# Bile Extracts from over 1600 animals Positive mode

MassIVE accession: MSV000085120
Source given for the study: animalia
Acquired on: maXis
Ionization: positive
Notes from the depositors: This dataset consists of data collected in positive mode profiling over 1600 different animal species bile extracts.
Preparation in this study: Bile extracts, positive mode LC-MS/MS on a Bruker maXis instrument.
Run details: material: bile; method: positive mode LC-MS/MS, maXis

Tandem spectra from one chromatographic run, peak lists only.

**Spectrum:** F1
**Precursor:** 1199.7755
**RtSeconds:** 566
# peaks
219.1621 <88> 221.0542 <75> 356.0610 <88> 471.2258 <82> 620.3010 <107> 675.3373 <98>
730.2998 <114> 731.4214 <100> 841.4229 <92> 1197.3966 <85> 1197.7505 <256> 1199.7719 <10000>

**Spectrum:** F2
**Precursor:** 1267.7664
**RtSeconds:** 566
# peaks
1197.7531 <538> 1198.6268 <567> 1198.7543 <516> 1199.3486 <696> 1199.5959 <610> 1199.7688 <10000>
1200.6111 <1148> 1200.7755 <7661> 1201.5011 <538> 1201.6357 <502> 1201.7872 <5903> 1202.7126 <560>
1202.7855 <1564> 1222.7373 <488>

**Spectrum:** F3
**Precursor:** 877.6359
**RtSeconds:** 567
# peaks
146.9721 <262> 158.9606 <413> 200.9485 <306> 216.9277 <453> 226.9558 <234> 284.2629 <287>
325.2028 <319> 560.4991 <316> 625.5333 <331> 808.4653 <216> 812.5279 <287> 874.6048 <266>
875.6717 <231> 877.6398 <10000>

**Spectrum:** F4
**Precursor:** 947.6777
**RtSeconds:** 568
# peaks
117.0809 <566> 121.0669 <479> 158.9598 <606> 200.9578 <667> 226.9565 <451> 309.2715 <762>
605.4427 <526> 808.5012 <553> 812.5255 <944> 947.6805 <10000>

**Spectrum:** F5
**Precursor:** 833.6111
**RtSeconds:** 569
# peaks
158.9621 <679> 167.0603 <207> 200.9506 <240> 226.9353 <1307> 226.9511 <1091> 239.0927 <284>
284.2684 <345> 294.8883 <217> 355.0684 <378> 356.0778 <217> 560.4976 <460> 763.5167 <243>
831.6049 <250> 833.6135 <10000>

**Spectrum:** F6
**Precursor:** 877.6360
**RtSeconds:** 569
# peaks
158.9628 <365> 200.9527 <974> 226.9497 <1992> 284.2701 <311> 305.1383 <344> 325.1913 <414>
336.9267 <626> 378.1591 <307> 627.4630 <302> 649.4669 <294> 809.5057 <373> 822.5208 <336>
875.5894 <282> 877.6417 <10000>

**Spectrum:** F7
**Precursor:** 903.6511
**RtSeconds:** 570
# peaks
158.9622 <617> 226.9467 <1378> 294.9389 <579> 327.2262 <291> 362.9218 <564> 383.3401 <318>
430.9102 <273> 472.7714 <273> 494.8386 <257> 560.5051 <288> 629.4312 <265> 701.5104 <450>
769.4852 <413> 903.6505 <10000>

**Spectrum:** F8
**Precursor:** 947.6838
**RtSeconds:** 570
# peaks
134.9964 <1135> 142.9327 <553> 158.9689 <1501> 206.8841 <799> 226.9192 <881> 226.9531 <3606>
227.9353 <836> 234.0661 <568> 238.9128 <620> 325.2053 <695> 336.9243 <739> 352.8980 <665>
932.5848 <590> 947.6799 <10000>

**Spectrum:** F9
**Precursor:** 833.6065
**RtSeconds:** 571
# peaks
148.0112 <228> 158.9657 <742> 216.9127 <396> 226.9097 <231> 226.9508 <2079> 283.2737 <340>
294.9368 <320> 327.2052 <260> 327.2291 <464> 327.8851 <234> 355.0750 <405> 707.4734 <240>
762.5294 <231> 833.6127 <10000>

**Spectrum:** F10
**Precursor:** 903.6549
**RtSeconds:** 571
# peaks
158.9597 <1732> 216.9154 <373> 218.9213 <490> 226.9513 <3237> 294.9242 <377> 296.9886 <435>
362.9216 <517> 426.9302 <334> 439.2689 <307> 562.5319 <315> 563.5197 <334> 901.5877 <427>
901.6301 <513> 903.6492 <10000>

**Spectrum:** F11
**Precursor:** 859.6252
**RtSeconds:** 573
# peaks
158.9688 <237> 165.0967 <180> 184.8886 <185> 194.0036 <173> 216.9193 <320> 218.9139 <242>
219.2148 <175> 226.9509 <902> 362.9401 <205> 721.5792 <187> 727.4507 <180> 857.5609 <288>
859.6310 <10000>

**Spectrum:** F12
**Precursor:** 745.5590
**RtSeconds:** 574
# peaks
135.0049 <211> 158.9645 <162> 184.0756 <154> 197.0816 <158> 200.9523 <1257> 226.9490 <221>
270.9670 <168> 284.2654 <213> 336.9337 <282> 414.2715 <181> 605.4978 <162> 674.6401 <152>
743.5751 <496> 745.5586 <10000>

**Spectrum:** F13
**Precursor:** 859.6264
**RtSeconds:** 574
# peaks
135.0015 <430> 158.9605 <767> 216.9242 <989> 218.9157 <458> 226.9468 <2056> 260.9202 <555>
294.9224 <348> 336.9315 <386> 353.9051 <348> 588.4030 <352> 723.5999 <348> 857.2090 <391>
857.6008 <492> 859.6273 <10000>

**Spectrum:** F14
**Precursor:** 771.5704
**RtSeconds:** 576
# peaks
158.9644 <1079> 184.0797 <256> 200.9544 <321> 216.9196 <214> 226.9100 <225> 226.9516 <4155>
227.9496 <238> 294.9414 <413> 362.9203 <267> 430.9103 <302> 639.5093 <304> 769.5595 <537>
769.6439 <306> 771.5719 <10000>

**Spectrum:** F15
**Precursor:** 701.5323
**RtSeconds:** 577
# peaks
134.9968 <226> 158.9642 <1035> 184.0679 <301> 226.9505 <2712> 227.9524 <177> 294.9251 <184>
349.2117 <167> 362.9220 <433> 445.2959 <191> 562.5143 <209> 646.3381 <181> 698.4476 <217>
699.5616 <182> 701.5330 <10000>

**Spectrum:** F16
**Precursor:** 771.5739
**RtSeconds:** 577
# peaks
148.0079 <168> 158.9641 <899> 216.9275 <216> 226.9100 <260> 226.9498 <3765> 271.1554 <206>
294.9384 <380> 362.9254 <334> 577.5226 <176> 628.5336 <174> 769.4788 <210> 769.5671 <296>
769.6275 <358> 771.5714 <10000>

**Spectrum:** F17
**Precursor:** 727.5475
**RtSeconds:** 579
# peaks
134.9949 <264> 158.9491 <202> 158.9702 <204> 200.9562 <327> 216.9217 <373> 218.9169 <357>
226.9494 <784> 327.2437 <208> 685.4207 <1025> 686.4412 <571> 725.5002 <347> 725.5389 <196>
725.5977 <246> 727.5475 <10000>

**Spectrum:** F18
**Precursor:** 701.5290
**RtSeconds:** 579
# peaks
156.9923 <248> 158.9605 <2172> 200.9504 <511> 226.8846 <288> 226.9494 <4465> 227.9311 <288>
227.9542 <313> 294.9446 <477> 307.2278 <302> 562.5013 <551> 645.3792 <364> 699.5214 <263>
699.5687 <319> 701.5269 <10000>

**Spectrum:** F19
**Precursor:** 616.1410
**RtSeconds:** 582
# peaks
167.0512 <956> 239.0947 <1196> 241.0904 <1532> 286.0111 <849> 287.0089 <1424> 299.0598 <938>
300.0686 <884> 301.0611 <1280> 303.0610 <737> 357.0691 <2751> 358.0714 <2018> 613.4794 <2113>
614.4845 <1404> 616.1404 <10000>

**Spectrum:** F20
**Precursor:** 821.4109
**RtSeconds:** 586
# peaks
685.4336 <10000> 686.4357 <4900> 687.4446 <1049>

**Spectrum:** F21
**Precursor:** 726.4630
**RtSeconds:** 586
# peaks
685.4338 <10000> 686.4376 <4536> 687.4409 <1053>

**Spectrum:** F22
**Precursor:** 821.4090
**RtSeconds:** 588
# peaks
685.4359 <10000> 686.2342 <207> 686.4384 <5093> 687.4360 <1198>

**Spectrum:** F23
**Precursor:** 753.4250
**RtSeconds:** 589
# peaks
226.9570 <433> 495.2521 <222> 551.3251 <326> 607.4068 <415> 608.3987 <280> 615.4335 <220>
615.5016 <534> 616.5001 <326> 663.4659 <268> 685.3499 <1456> 685.4317 <10000> 686.4335 <4700>
687.4383 <1422> 688.4547 <266>

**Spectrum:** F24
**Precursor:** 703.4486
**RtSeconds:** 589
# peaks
158.9641 <1032> 177.9952 <466> 226.9520 <10000> 294.9339 <612> 358.0628 <479> 362.9272 <679>
417.2617 <599> 439.2143 <573> 495.2599 <579> 551.3286 <673> 607.3511 <626> 635.4622 <493>
701.4027 <659> 701.5124 <2864>

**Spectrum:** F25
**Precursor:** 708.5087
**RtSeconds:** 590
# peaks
200.9525 <890> 439.1907 <2251> 440.2032 <890> 495.2649 <6108> 496.2718 <2786> 551.3256 <10000>
552.3323 <3286> 607.3096 <1082> 607.3914 <8047> 608.4000 <2856> 641.5092 <1750> 663.4608 <4258>
664.4451 <1733> 665.4522 <878>

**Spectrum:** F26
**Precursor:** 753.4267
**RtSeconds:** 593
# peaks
226.9223 <681> 226.9520 <974> 270.9827 <429> 356.0649 <434> 495.2526 <449> 551.3239 <913>
663.4472 <383> 683.4471 <616> 684.4655 <454> 685.4318 <10000> 686.3082 <429> 686.4412 <3723>
687.4432 <1407> 727.4788 <500>

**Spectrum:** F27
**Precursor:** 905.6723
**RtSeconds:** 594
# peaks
158.9660 <1113> 200.9482 <762> 226.9194 <937> 226.9526 <6226> 240.0946 <853> 241.1458 <659>
270.9801 <847> 294.9385 <974> 362.9287 <2310> 430.9105 <1669> 566.8907 <689> 685.4313 <1348>
702.6185 <593> 905.6724 <10000>

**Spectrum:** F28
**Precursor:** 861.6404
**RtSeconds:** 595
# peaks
135.0024 <453> 158.9606 <1570> 198.1263 <2703> 200.1413 <546> 216.9286 <917> 226.9517 <3989>
270.9755 <510> 294.9435 <485> 352.9076 <468> 588.5183 <514> 727.5719 <443> 859.3652 <396>
859.5544 <817> 861.6451 <10000>

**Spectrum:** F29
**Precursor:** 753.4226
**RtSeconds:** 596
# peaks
167.0564 <379> 200.9410 <364> 216.9213 <476> 226.9513 <1238> 243.9398 <476> 313.1849 <398>
551.3289 <446> 615.4929 <471> 663.4589 <413> 685.3069 <495> 685.4363 <10000> 686.3372 <451>
686.4387 <3684> 687.4421 <665>

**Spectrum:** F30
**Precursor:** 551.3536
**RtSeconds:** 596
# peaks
127.0227 <595> 139.0785 <490> 142.1261 <483> 148.9767 <518> 182.9541 <763> 209.0163 <504>
226.9442 <749> 264.2783 <721> 265.2534 <609> 282.3228 <896> 512.3447 <518> 549.3118 <539>
551.3469 <10000>

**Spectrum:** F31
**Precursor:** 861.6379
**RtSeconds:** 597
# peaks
158.9474 <551> 158.9610 <835> 198.1288 <3245> 199.1332 <486> 200.1438 <1014> 218.9147 <565>
226.9202 <716> 226.9487 <2433> 270.9733 <505> 430.9170 <477> 588.5309 <1060> 728.5570 <555>
859.5325 <587> 861.6376 <10000>

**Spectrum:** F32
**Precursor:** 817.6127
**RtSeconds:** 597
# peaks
134.9991 <437> 153.1369 <1298> 158.9667 <479> 162.0446 <294> 184.0698 <329> 216.9192 <637>
222.9672 <325> 226.9519 <1458> 270.9815 <706> 685.4355 <2717> 686.3835 <276> 686.4438 <602>
815.5132 <1112> 817.6132 <10000>

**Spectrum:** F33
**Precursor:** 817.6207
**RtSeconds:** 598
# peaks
134.9950 <941> 153.1341 <685> 156.1402 <662> 158.9695 <701> 200.9532 <426> 226.9523 <1504>
227.9509 <433> 542.2647 <400> 685.3163 <561> 685.4368 <3677> 686.4468 <705> 815.4995 <1019>
815.5679 <537> 817.6229 <10000>

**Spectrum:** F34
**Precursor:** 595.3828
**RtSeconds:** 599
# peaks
158.9641 <1938> 190.9091 <422> 200.9511 <1077> 216.9252 <498> 226.9503 <1175> 265.2769 <700>
282.2451 <475> 312.3090 <521> 354.0028 <475> 593.5029 <509> 595.3824 <10000>

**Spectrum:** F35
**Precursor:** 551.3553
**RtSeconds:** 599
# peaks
158.9657 <450> 215.0796 <605> 218.9115 <573> 226.9549 <534> 236.9204 <470> 265.2723 <766>
286.1465 <438> 296.3360 <656> 298.2563 <586> 452.2320 <482> 551.3489 <10000>

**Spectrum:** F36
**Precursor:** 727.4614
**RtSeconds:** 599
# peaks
685.4332 <10000> 686.4358 <4529> 687.4440 <1213> 688.4462 <213> 727.4611 <385>

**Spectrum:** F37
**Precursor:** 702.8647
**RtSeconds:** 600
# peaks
135.0004 <501> 158.9633 <3054> 159.9705 <270> 216.9264 <289> 225.8903 <285> 226.9103 <627>
226.9504 <10000> 227.9562 <399> 244.9702 <403> 294.9327 <919> 302.0054 <296> 362.9256 <1360>
699.4100 <285> 700.4871 <414>

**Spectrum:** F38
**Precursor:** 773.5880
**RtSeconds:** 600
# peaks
134.9852 <353> 158.9608 <1225> 200.9496 <801> 226.9500 <7344> 227.1244 <318> 227.9458 <410>
336.9298 <476> 343.0129 <346> 366.8849 <406> 430.9240 <353> 685.4251 <441> 771.4805 <1299>
771.6126 <399> 773.5915 <10000>

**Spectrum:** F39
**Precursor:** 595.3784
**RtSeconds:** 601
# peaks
158.9663 <2140> 160.9672 <461> 184.8896 <461> 200.9510 <582> 226.9183 <497> 226.9469 <1097>
229.1118 <406> 252.8787 <558> 283.2369 <479> 311.2700 <709> 312.3073 <527> 341.3502 <443>
593.3641 <443> 595.3804 <10000>

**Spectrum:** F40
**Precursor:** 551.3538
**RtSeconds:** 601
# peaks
133.0835 <384> 200.8976 <344> 200.9525 <424> 219.0810 <334> 296.3356 <424> 465.2530 <668>
479.2518 <409> 551.3503 <10000>

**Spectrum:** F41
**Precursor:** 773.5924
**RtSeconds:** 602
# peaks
158.9603 <818> 200.9482 <522> 218.9109 <243> 226.9493 <4626> 227.9559 <727> 270.9740 <261>
294.9384 <440> 296.8728 <255> 307.9989 <328> 362.9225 <847> 641.5277 <425> 771.4373 <367>
771.4944 <938> 773.5904 <10000>

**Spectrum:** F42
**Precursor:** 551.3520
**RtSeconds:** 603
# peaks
199.1007 <656> 215.1067 <364> 243.1060 <349> 264.2619 <343> 296.3362 <349> 298.3171 <517>
355.0080 <384> 551.3578 <10000>

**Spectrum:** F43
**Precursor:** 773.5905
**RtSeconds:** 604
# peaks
107.0808 <545> 158.9600 <1343> 160.9699 <409> 184.0764 <467> 200.9545 <842> 226.9528 <10000>
227.9460 <443> 362.9279 <1323> 405.2794 <380> 432.9214 <579> 640.5721 <394> 771.3909 <506>
771.4905 <2505> 773.5955 <8901>

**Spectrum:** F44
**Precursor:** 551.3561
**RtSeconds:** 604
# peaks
111.0835 <349> 134.9983 <428> 172.0602 <443> 213.1051 <354> 226.9534 <618> 551.3608 <10000>

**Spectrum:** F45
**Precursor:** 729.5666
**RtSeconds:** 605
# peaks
184.0725 <238> 226.9549 <434> 685.4347 <10000> 686.4357 <6802> 687.4395 <1921> 688.4542 <285>
726.4685 <282> 727.4625 <1572> 729.5637 <4360>

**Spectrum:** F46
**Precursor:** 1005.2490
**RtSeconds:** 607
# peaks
158.9632 <1096> 158.9988 <453> 226.9173 <550> 226.9491 <4355> 243.0889 <439> 243.9437 <648>
356.0663 <933> 358.0695 <784> 362.9305 <1241> 373.0941 <938> 430.8742 <625> 1003.0813 <1045>
1003.2455 <9937> 1005.2473 <10000>

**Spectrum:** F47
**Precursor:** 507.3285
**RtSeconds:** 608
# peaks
132.9825 <844> 135.0024 <858> 215.0901 <506> 234.9353 <558> 237.0053 <550> 238.1250 <499>
268.3068 <653> 301.0197 <492> 507.3264 <10000>

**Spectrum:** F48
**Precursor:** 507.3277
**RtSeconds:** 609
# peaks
113.0281 <411> 135.0017 <1204> 171.0621 <538> 216.9161 <480> 232.0669 <463> 235.1119 <480>
259.0838 <486> 268.2584 <440> 268.2947 <440> 304.9933 <428> 437.2284 <446> 505.3597 <498>
507.3273 <10000>

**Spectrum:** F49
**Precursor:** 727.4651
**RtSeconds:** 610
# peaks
158.9616 <729> 226.9265 <405> 226.9484 <531> 591.4167 <600> 591.4940 <2263> 592.4821 <834>
592.5031 <903> 685.2927 <393> 685.4316 <10000> 686.3123 <445> 686.4344 <4482> 687.4380 <822>
688.4605 <385> 727.4597 <2407>

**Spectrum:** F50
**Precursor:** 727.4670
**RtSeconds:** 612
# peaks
134.9980 <329> 158.9474 <315> 216.9212 <335> 226.9519 <759> 227.9621 <359> 359.0256 <726>
429.0857 <329> 591.4818 <2292> 592.5072 <850> 685.4279 <10000> 686.4319 <4133> 687.4312 <2010>
688.4368 <456> 727.4662 <2830>

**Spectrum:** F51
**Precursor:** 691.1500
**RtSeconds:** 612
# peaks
158.9577 <320> 216.9228 <1061> 218.9153 <433> 226.9483 <1005> 357.0636 <599> 359.0412 <320>
361.0209 <503> 362.0229 <768> 363.0229 <398> 687.4470 <704> 687.6177 <375> 688.4216 <315>
689.1567 <10000> 691.1554 <5791>

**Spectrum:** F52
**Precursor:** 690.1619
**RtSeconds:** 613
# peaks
167.0546 <825> 216.9262 <1312> 225.0396 <973> 226.9510 <2097> 227.0363 <861> 239.0907 <1006>
241.0955 <1164> 357.0623 <786> 360.0249 <908> 361.0305 <2205> 362.0159 <1142> 686.4370 <2112>
687.4323 <2173> 690.1603 <10000>

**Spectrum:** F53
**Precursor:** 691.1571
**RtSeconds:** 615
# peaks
158.9673 <583> 200.9516 <888> 216.9227 <2532> 226.9123 <599> 226.9501 <7417> 294.9399 <636>
300.0625 <583> 336.9257 <568> 352.9041 <620> 358.0469 <568> 688.4310 <962> 689.0718 <1708>
689.1556 <10000> 691.1507 <5337>

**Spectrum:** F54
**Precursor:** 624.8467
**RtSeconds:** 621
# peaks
135.0021 <570> 158.9643 <1469> 200.9514 <1249> 216.9170 <2428> 218.9143 <548> 226.9179 <789>
226.9449 <2098> 311.2975 <603> 340.3502 <581> 477.9975 <828> 540.0010 <1852> 558.0168 <460>
622.0260 <10000> 623.0345 <2274>

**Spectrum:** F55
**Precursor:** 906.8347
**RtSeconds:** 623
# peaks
158.9662 <1830> 200.9513 <448> 223.0661 <469> 226.9481 <10000> 294.9015 <417> 294.9383 <1874>
362.9276 <3831> 430.9093 <1953> 431.9131 <426> 498.8959 <575> 566.8931 <518> 704.5761 <417>
836.6330 <636> 837.6608 <724>

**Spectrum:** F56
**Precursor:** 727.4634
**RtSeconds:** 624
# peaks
135.0046 <478> 158.9480 <1180> 216.9212 <1014> 226.9521 <2632> 292.9667 <491> 327.2243 <617>
369.2109 <537> 591.4863 <657> 592.5018 <928> 685.3087 <928> 685.4356 <10000> 686.4390 <2937>
687.4219 <935> 727.4590 <5913>

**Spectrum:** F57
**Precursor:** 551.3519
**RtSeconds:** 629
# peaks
127.0322 <399> 135.0067 <428> 202.0644 <422> 216.9050 <382> 216.9315 <405> 271.1537 <394>
318.9767 <388> 415.2769 <456> 425.1923 <473> 549.4608 <542> 551.3558 <10000>

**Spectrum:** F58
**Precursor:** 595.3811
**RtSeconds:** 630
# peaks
114.0534 <405> 134.9933 <572> 158.9670 <2467> 200.9562 <491> 216.9235 <529> 226.9508 <1814>
312.3144 <427> 322.9797 <475> 326.9009 <405> 331.1742 <621> 347.0712 <421> 592.6367 <416>
593.4405 <648> 595.3806 <10000>

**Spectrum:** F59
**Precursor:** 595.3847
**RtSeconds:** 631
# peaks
158.9662 <1298> 184.8886 <306> 220.9580 <282> 226.9542 <963> 256.9486 <314> 264.2683 <816>
273.9163 <282> 282.2903 <306> 312.2766 <506> 323.0120 <314> 324.8815 <441> 325.0145 <339>
340.3572 <530> 595.3849 <10000>

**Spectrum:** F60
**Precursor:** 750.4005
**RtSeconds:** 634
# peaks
158.9532 <630> 204.0589 <521> 216.8918 <503> 226.9528 <1416> 270.9780 <850> 616.5616 <2197>
617.5704 <854> 679.6061 <534> 709.2481 <503> 709.3745 <10000> 710.3730 <4519> 711.3759 <6660>
712.3860 <1316> 750.3986 <982>

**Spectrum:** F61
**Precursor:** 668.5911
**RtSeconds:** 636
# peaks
135.9956 <150> 158.9275 <154> 158.9567 <555> 200.9585 <239> 216.9238 <206> 226.9509 <2473>
270.9712 <356> 294.9172 <239> 301.2670 <154> 311.2896 <251> 326.8526 <152> 387.2916 <175>
477.9966 <160> 668.5850 <10000>

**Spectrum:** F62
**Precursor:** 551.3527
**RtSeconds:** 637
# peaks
133.9745 <380> 205.0638 <414> 213.0059 <397> 219.0276 <435> 226.9481 <397> 400.4240 <397>
551.3544 <10000>

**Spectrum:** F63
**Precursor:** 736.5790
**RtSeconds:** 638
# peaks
135.0035 <633> 158.9626 <674> 200.9566 <617> 226.9444 <3987> 227.9588 <409> 243.9466 <409>
270.9704 <551> 362.9247 <576> 668.5058 <1757> 668.5948 <10000> 669.5920 <5054> 670.5291 <409>
670.6052 <1384> 733.6475 <433>

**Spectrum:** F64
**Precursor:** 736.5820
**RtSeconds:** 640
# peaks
135.0040 <416> 158.9645 <2510> 175.0404 <475> 184.0689 <433> 226.9152 <820> 226.9472 <5508>
294.9204 <424> 294.9425 <545> 474.3554 <470> 668.3936 <379> 668.4692 <1157> 668.5931 <10000>
669.5940 <3628> 670.6058 <1510>

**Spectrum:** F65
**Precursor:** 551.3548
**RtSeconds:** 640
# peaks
158.9303 <462> 176.0560 <559> 190.9186 <438> 213.0134 <803> 280.9921 <462> 359.2162 <535>
551.3525 <10000>

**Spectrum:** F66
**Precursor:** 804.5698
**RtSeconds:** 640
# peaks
158.9664 <1982> 184.0692 <880> 200.9566 <906> 226.9515 <7207> 227.9356 <710> 227.9588 <663>
270.9472 <873> 270.9868 <805> 294.9330 <1028> 362.9256 <1049> 668.5936 <10000> 669.5961 <5371>
670.5640 <1719> 670.6017 <1753>

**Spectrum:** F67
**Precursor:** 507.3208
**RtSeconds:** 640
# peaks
107.9638 <10000> 134.9969 <9924> 148.9992 <4856> 161.0263 <4928> 176.0707 <5000> 177.0624 <7213>
226.9570 <6212> 407.1993 <5997> 413.9788 <5000> 437.1893 <5498>

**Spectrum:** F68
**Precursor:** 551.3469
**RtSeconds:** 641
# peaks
140.9607 <313> 158.9584 <421> 216.0844 <313> 244.9986 <318> 281.0021 <369> 287.1469 <364>
298.3642 <341> 549.3461 <416> 551.3538 <10000>

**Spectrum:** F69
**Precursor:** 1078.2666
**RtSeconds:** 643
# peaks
158.9606 <2158> 160.9697 <857> 167.0581 <1214> 216.9152 <833> 226.9489 <10000> 294.9437 <873>
299.0596 <770> 357.0617 <1396> 362.9182 <2849> 373.0920 <730> 430.9029 <1079> 430.9285 <1151>
498.9024 <1166> 1078.2620 <4231>

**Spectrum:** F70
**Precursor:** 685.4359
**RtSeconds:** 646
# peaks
158.9687 <622> 200.9460 <452> 216.9175 <521> 225.0377 <503> 226.9488 <1589> 317.2063 <565>
355.1187 <572> 616.5491 <634> 619.3864 <980> 619.5256 <5835> 620.5171 <1256> 682.5145 <672>
683.4362 <8779> 685.4457 <10000>

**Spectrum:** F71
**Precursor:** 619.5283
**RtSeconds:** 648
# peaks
158.9670 <4204> 204.9811 <2847> 280.9960 <2435> 353.9494 <3206> 393.9691 <3975> 415.9672 <2128>
417.0616 <2384> 476.0009 <3308> 477.9601 <2333> 539.9946 <8101> 558.0204 <5874> 616.5626 <2205>
617.5581 <5308> 619.5370 <10000>

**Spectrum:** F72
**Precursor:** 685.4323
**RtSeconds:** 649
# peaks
140.9689 <575> 204.0702 <429> 215.0889 <439> 226.9463 <429> 243.9341 <374> 301.1955 <434>
343.9182 <537> 619.3921 <483> 619.5194 <7456> 620.5192 <1367> 683.2566 <461> 683.3097 <1172>
683.4386 <9102> 685.4307 <10000>

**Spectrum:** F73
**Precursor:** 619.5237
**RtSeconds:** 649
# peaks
182.9874 <4070> 226.9549 <4509> 247.9356 <5049> 333.9468 <4216> 393.9788 <4314> 457.9842 <3970>
458.0239 <3872> 475.9827 <6372> 477.9615 <4019> 539.9963 <5293> 558.0188 <3921> 616.5576 <5049>
617.5465 <4656> 619.5305 <10000>

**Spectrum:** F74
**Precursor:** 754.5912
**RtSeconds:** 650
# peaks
158.9612 <717> 216.9160 <649> 226.9497 <1534> 616.5555 <804> 619.5237 <8628> 620.5270 <3103>
621.5428 <730> 686.4282 <670> 686.5572 <3840> 686.6042 <10000> 687.4810 <1021> 687.6016 <3997>
688.6121 <3435> 689.5951 <649>

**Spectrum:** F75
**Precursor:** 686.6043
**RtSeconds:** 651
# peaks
158.9522 <536> 200.0958 <479> 200.9497 <612> 213.0369 <498> 226.9448 <989> 294.9298 <574>
359.0328 <472> 619.4135 <1423> 619.5276 <5244> 620.5336 <3408> 621.5276 <440> 683.4290 <5742>
684.4358 <4856> 686.6080 <10000>

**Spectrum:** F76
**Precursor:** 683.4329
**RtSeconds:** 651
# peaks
135.0073 <669> 155.0699 <454> 158.9650 <637> 226.9555 <1294> 243.9390 <953> 299.1201 <454>
317.2019 <681> 550.9743 <536> 616.5547 <511> 619.5090 <1186> 619.5394 <1370> 683.4263 <10000>

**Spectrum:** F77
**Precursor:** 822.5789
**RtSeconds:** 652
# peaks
158.9599 <941> 226.9559 <1860> 379.3148 <629> 484.9865 <508> 620.5364 <1224> 686.4386 <677>
686.6046 <10000> 687.4817 <514> 687.6097 <4744> 688.4910 <548> 688.6154 <4370> 689.5863 <1002>
689.6263 <1373> 745.5490 <534>

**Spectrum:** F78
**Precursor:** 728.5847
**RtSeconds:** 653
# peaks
226.9506 <372> 345.2689 <251> 426.2967 <289> 660.4766 <903> 660.5906 <10000> 661.5966 <5195>
662.5410 <667> 662.5967 <2020> 663.6039 <1140> 684.5891 <248> 685.3284 <260> 685.4423 <1426>
686.4556 <756> 687.4487 <442>

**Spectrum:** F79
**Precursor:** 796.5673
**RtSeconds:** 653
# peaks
216.9207 <222> 226.9485 <694> 362.9276 <219> 593.4814 <267> 660.3098 <242> 660.5897 <10000>
661.4742 <222> 661.5898 <4194> 662.5887 <1973> 663.5928 <720> 663.6235 <773> 726.6016 <230>
727.4391 <284> 731.5510 <410>

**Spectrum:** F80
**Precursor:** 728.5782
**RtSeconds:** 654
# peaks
226.9538 <444> 270.9854 <284> 660.3864 <219> 660.4196 <282> 660.5888 <10000> 661.5967 <3767>
662.6014 <3555> 663.5963 <769> 664.6227 <291> 682.5565 <449> 685.3445 <365> 685.4327 <1761>
686.3725 <433> 686.4436 <501>

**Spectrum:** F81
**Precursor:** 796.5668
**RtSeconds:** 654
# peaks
156.9897 <224> 218.9275 <234> 226.9478 <733> 294.9350 <368> 324.9004 <239> 392.8727 <224>
593.4742 <219> 594.5003 <312> 660.3208 <246> 660.5867 <10000> 661.5955 <4480> 662.4474 <365>
662.5981 <2212> 663.6019 <412>

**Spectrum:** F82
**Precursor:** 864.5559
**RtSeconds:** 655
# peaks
135.0021 <562> 158.9641 <8511> 176.0733 <463> 216.9228 <655> 218.9209 <581> 226.9539 <10000>
227.9456 <404> 252.9668 <611> 593.4794 <424> 660.5870 <3562> 661.5811 <2720> 662.5693 <847>
662.6117 <867> 860.4969 <428>

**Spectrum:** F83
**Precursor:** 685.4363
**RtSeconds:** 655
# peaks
134.9935 <773> 226.9358 <435> 226.9572 <531> 246.0202 <405> 360.9517 <471> 618.5880 <459>
619.4871 <658> 619.5430 <1316> 620.5276 <833> 683.4313 <10000> 683.5536 <574> 683.6484 <411>
685.4405 <7915>

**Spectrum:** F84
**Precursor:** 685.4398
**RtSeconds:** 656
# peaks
175.9464 <544> 176.0326 <523> 226.9501 <2170> 239.0589 <530> 317.2093 <831> 329.2444 <516>
355.0652 <580> 415.0322 <494> 619.4651 <516> 619.5358 <3330> 620.5347 <1641> 683.2729 <544>
683.4360 <10000> 685.4354 <9448>

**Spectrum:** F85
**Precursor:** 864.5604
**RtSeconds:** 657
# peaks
158.9630 <10000> 226.9507 <9160> 288.9347 <487> 456.8675 <522> 490.9641 <601> 593.4901 <730>
594.4899 <623> 657.5563 <565> 660.5837 <4023> 661.5709 <1317> 661.6064 <1081> 662.6113 <1667>

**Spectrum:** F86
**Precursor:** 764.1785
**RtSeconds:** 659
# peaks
149.0407 <757> 167.0568 <2375> 216.9222 <1200> 225.0425 <959> 226.9531 <1987> 239.0987 <1069>
241.0930 <1110> 299.0635 <1670> 300.0591 <2249> 301.0559 <1362> 302.0646 <1246> 359.0291 <762>
361.0233 <1039> 764.1840 <10000>

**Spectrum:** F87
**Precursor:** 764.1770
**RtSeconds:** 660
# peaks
167.0551 <2669> 169.0503 <1120> 218.9161 <1507> 226.9507 <6537> 239.0777 <1041> 239.1081 <1321>
240.0950 <1141> 241.0921 <1127> 299.0443 <1600> 301.0568 <2798> 357.0714 <1105> 361.0350 <1780>
693.6165 <1112> 764.1786 <10000>

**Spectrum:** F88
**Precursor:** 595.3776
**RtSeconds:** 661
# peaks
155.0653 <373> 158.9642 <1793> 226.9460 <811> 264.2643 <781> 311.3080 <549> 312.3152 <474>
595.3812 <10000>

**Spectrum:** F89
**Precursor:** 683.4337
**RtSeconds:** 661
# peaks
135.0093 <499> 158.9447 <619> 158.9588 <707> 159.9673 <423> 226.9509 <1023> 270.9732 <776>
340.9543 <682> 376.9755 <448> 500.9697 <442> 616.5437 <612> 619.5264 <1073> 683.4297 <10000>

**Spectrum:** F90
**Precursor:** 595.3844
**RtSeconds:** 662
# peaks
120.9897 <411> 158.9644 <1047> 199.0971 <411> 226.9242 <542> 226.9514 <1434> 256.9703 <500>
312.3176 <369> 325.2002 <421> 593.3749 <551> 595.3795 <10000>

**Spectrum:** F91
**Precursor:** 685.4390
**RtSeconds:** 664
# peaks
135.0001 <530> 176.0537 <634> 204.9009 <515> 216.9278 <567> 226.9518 <500> 619.5233 <2164>
620.5363 <1388> 621.5124 <530> 682.5663 <1060> 682.6014 <791> 683.4398 <10000> 683.5917 <881>
683.6715 <515> 685.4427 <9580>
